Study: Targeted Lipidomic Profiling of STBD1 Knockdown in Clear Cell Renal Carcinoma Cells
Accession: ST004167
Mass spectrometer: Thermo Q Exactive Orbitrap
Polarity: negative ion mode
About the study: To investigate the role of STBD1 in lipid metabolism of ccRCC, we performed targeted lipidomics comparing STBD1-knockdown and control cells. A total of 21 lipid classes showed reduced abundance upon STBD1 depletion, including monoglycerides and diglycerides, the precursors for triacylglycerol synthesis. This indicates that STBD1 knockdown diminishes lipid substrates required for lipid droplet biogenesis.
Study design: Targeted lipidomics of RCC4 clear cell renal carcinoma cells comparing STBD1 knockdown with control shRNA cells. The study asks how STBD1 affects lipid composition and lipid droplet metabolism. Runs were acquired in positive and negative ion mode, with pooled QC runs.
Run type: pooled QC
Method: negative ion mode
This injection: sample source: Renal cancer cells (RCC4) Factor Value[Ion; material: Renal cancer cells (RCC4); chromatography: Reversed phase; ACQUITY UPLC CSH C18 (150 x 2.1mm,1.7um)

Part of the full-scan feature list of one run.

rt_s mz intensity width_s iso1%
434 657.4970 4.9e4 7 -
434 693.4707 4.7e4 7 -
434 1009.4798 4.4e4 10 64
434 968.5114 4.0e4 7 -
434 836.5433 3.0e4 10 -
434 1129.6756 2.5e4 10 -
434 738.4837 2.5e4 13 -
434 243.1964 2.2e4 54 -
434 1103.4713 2.0e4 7 -
434 806.4707 1.9e4 16 -
434 269.1760 1.8e4 32 -
434 942.4487 1.8e4 6 -
434 364.8778 1.7e4 33 -
434 568.8401 1.6e4 45 -
434 474.2861 1.6e4 28 -
434 907.4932 1.6e4 18 -
436 759.5200 7.6e4 13 66
436 1045.5239 2.9e4 10 -
436 580.8655 2.4e4 13 -
436 499.3645 1.8e4 58 -
436 335.8912 1.8e4 84 -
436 281.1759 1.7e4 10 -
436 866.5190 1.5e4 34 -
438 784.5194 1.2e5 6 40
438 977.5365 7.6e4 8 50
438 733.5238 6.9e4 6 -
438 830.5098 6.1e4 6 68
438 874.5605 4.7e4 18 50
438 670.5268 4.4e4 6 -
438 269.1549 2.3e4 15 -
438 688.4923 1.9e4 20 -
439 789.5379 3.6e4 8 58
439 782.4979 1.6e4 11 -
441 1119.7142 9.3e4 6 -
441 719.4874 8.4e4 10 40
441 760.4923 5.3e4 8 54
441 875.4185 3.7e4 6 60
441 538.7894 1.9e4 6 -
442 861.5411 7.2e4 10 -
442 995.5105 2.7e4 16 58
442 928.5275 2.5e4 20 -
442 726.5312 2.2e4 7 -
442 724.8726 2.1e4 16 -
442 468.8969 1.8e4 33 -
442 301.1663 1.7e4 6 -
446 660.4611 4.5e4 12 37
446 536.8844 1.5e4 24 -
447 769.5026 5.5e4 8 42
447 369.3374 1.7e4 8 -
447 764.4996 1.5e4 8 -
449 745.5039 9.3e4 15 53
449 810.5356 8.6e4 7 -
449 892.6005 7.8e4 7 -
449 758.4985 6.3e4 23 -
449 747.5661 6.0e4 8 47
449 869.5277 4.5e4 11 54
449 983.6201 4.4e4 7 44
449 673.5304 2.5e4 8 -
449 812.5442 2.4e4 13 -
449 694.4306 1.5e4 7 -
451 951.5228 1.3e5 7 -
451 1019.5100 5.3e4 7 -
451 1168.4993 3.3e4 7 -
451 937.5148 3.0e4 11 -
451 901.5810 2.0e4 10 -
451 979.4957 1.7e4 21 -
451 1465.9702 1.7e4 13 -
451 1365.9756 1.6e4 33 -
451 780.4802 1.5e4 13 -
451 289.1295 1.5e4 18 -
451 457.3174 1.5e4 60 -
451 453.9265 1.5e4 19 -
452 827.5564 1.5e5 7 -
452 964.5370 1.4e5 8 42
452 1032.5247 9.2e4 8 55
452 889.5209 5.0e4 10 47
452 954.5074 4.7e4 7 -
452 1219.5447 4.0e4 7 -
452 789.4904 2.9e4 20 -
452 1271.7483 2.3e4 8 -
452 1025.4947 2.1e4 7 -
452 275.8795 2.0e4 26 -
452 734.4797 1.9e4 8 -
452 240.9284 1.8e4 24 -
452 863.5059 1.7e4 10 -
452 210.0769 1.5e4 28 -
454 795.5182 1.2e5 8 40
454 927.5236 5.8e4 8 -
454 836.5380 2.0e4 11 -
454 227.0923 1.6e4 64 -
455 686.4768 5.4e4 13 -
455 900.5755 2.9e4 18 -
455 804.5014 2.5e4 10 -
455 957.5066 2.2e4 18 -
455 230.9555 1.6e4 16 -
455 464.8787 1.5e4 28 -
457 736.5179 1.6e5 11 43
457 1189.7569 4.6e4 8 63
457 786.5068 3.5e4 10 62
459 892.5325 1.9e5 10 52
459 960.5196 1.0e5 10 49
459 784.5137 7.5e4 26 -
459 598.5055 7.1e4 7 -
459 1096.4948 3.5e4 7 -
459 814.5169 3.5e4 10 -
459 950.4904 2.9e4 7 -
459 1020.4681 2.4e4 18 -
459 820.5154 1.9e4 10 -
459 241.9462 1.5e4 25 -
459 462.8791 1.5e4 11 -
460 847.5339 2.0e5 8 50
460 953.5372 1.5e5 8 48
460 815.5061 1.4e5 20 49
460 1021.5258 8.3e4 8 48
460 883.4944 7.3e4 13 55
460 1028.5071 4.8e4 11 64
460 951.4817 4.3e4 10 71
460 615.4959 3.6e4 5 -
460 882.5038 2.9e4 8 -
460 768.6219 2.6e4 5 -
460 862.5591 2.4e4 6 -
460 231.8709 2.3e4 8 -
460 926.5914 2.2e4 13 -
460 315.8336 1.6e4 11 -
460 227.1647 1.5e4 8 -
460 1086.4631 1.5e4 6 -
462 1382.8157 1.8e5 8 86
462 821.5681 6.3e4 8 68
462 1089.5128 6.0e4 7 -
462 486.4166 4.5e4 6 -
462 915.5247 2.9e4 6 -
462 687.4803 2.8e4 13 -
462 780.5760 2.1e4 10 -
462 283.1704 2.1e4 52 -
462 243.1237 1.8e4 78 -
462 759.5662 1.8e4 10 -
462 401.9255 1.5e4 29 -
464 808.5137 1.8e5 8 45
464 708.5188 1.6e5 10 49
464 771.5169 1.2e5 16 -
464 1109.6961 7.6e4 7 78
464 718.4818 3.7e4 5 -
464 1191.7687 3.3e4 10 -
464 231.9173 1.9e4 52 -
464 754.4656 1.8e4 16 -
464 700.4827 1.7e4 8 -
464 1005.5051 1.7e4 23 -
465 918.5483 1.2e5 13 57
465 986.5354 6.1e4 10 59
465 1054.5220 4.3e4 13 52
465 786.5371 3.7e4 6 -
465 870.5579 3.6e4 8 -
465 830.5171 3.5e4 6 -
465 694.4305 2.7e4 8 -
465 900.4822 2.6e4 12 -
465 1122.5103 2.3e4 6 -
465 203.0597 1.6e4 16 -
465 664.4200 1.6e4 7 -
467 909.5091 1.4e5 10 59
467 1207.7651 9.4e4 8 69
467 1045.4847 4.4e4 10 -
467 936.5196 4.3e4 13 -
467 858.5079 3.6e4 8 -
467 207.1386 1.9e4 15 -
469 1179.7372 2.0e5 8 -
469 868.5317 6.9e4 24 -
469 977.4958 6.6e4 16 68
469 306.9377 2.8e4 59 -
470 823.5482 8.8e4 10 -
470 746.4983 5.5e4 11 -
472 852.5674 1.7e5 16 -
472 805.5792 1.3e5 6 -
472 873.5500 9.4e4 10 -
472 712.4926 7.6e4 31 -
472 838.5204 5.2e4 10 -
472 299.2593 5.1e4 20 -
472 876.5769 4.5e4 18 -
472 785.5183 4.3e4 7 -
472 826.5264 4.1e4 11 -
472 204.9398 3.3e4 20 -
472 387.2388 2.5e4 24 -
472 255.1965 2.4e4 31 -
472 220.1464 2.2e4 18 -
473 866.4918 1.7e5 8 32
473 1504.0821 1.4e5 7 -
473 938.4919 1.3e5 8 -
473 870.5033 1.3e5 8 57
473 807.5274 1.2e5 10 -
473 840.4693 1.1e5 8 -
473 1483.1041 1.0e5 7 -
473 934.4796 1.0e5 10 -
473 1080.4831 9.7e4 10 69
473 860.5028 7.9e4 10 -
473 1006.4770 7.8e4 8 -
473 922.5126 6.1e4 7 -
473 1148.4704 5.8e4 10 -
473 474.2859 5.3e4 10 -
473 1074.4637 5.1e4 8 -
473 936.4776 4.6e4 13 -
473 824.5086 4.1e4 8 -
